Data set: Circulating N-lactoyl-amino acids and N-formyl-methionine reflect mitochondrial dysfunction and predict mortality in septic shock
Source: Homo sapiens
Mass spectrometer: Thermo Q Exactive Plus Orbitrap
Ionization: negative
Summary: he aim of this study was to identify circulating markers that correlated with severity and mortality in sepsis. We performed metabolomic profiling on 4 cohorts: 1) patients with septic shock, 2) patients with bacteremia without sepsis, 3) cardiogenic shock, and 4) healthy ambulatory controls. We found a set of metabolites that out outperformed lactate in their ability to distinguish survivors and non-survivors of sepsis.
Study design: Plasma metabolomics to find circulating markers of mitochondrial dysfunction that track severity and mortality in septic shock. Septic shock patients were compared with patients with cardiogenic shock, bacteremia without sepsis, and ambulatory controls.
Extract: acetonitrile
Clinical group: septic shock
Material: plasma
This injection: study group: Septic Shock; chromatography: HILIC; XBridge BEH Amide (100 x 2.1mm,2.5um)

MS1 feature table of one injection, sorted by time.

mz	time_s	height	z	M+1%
135.020	159	2.9e4	-	-
117.038	159	2.8e4	-	-
131.035	160	4.8e5	1	7
194.004	160	1.2e5	-	-
165.078	160	1.0e5	-	-
74.024	160	7.7e4	-	-
117.051	160	6.9e4	-	-
210.932	160	5.1e4	-	-
220.046	160	5.0e4	-	-
271.077	160	4.3e4	-	-
162.023	160	3.8e4	-	-
99.926	160	3.7e4	-	-
298.070	160	3.4e4	-	-
469.280	160	3.0e4	-	-
206.968	160	2.9e4	-	-
300.068	160	2.7e4	-	-
219.037	162	5.9e5	-	-
250.109	162	3.3e5	1	19
96.970	162	2.6e5	-	-
221.035	162	2.1e5	-	-
197.032	162	2.0e5	-	-
190.994	162	1.3e5	-	-
210.044	162	1.2e5	-	-
208.935	162	1.1e5	-	-
137.036	162	1.1e5	-	-
579.272	162	1.1e5	-	-
268.067	162	9.1e4	-	-
265.057	162	8.9e4	-	-
570.342	162	6.6e4	-	-
148.983	162	6.6e4	-	-
161.082	162	5.8e4	-	-
151.993	162	5.2e4	-	-
217.965	162	4.7e4	-	-
121.033	162	4.6e4	-	-
274.087	162	4.0e4	-	-
243.082	162	3.8e4	-	-
208.986	162	3.4e4	-	-
221.999	163	1.3e5	-	-
98.967	163	1.1e5	-	-
228.028	163	7.3e4	-	-
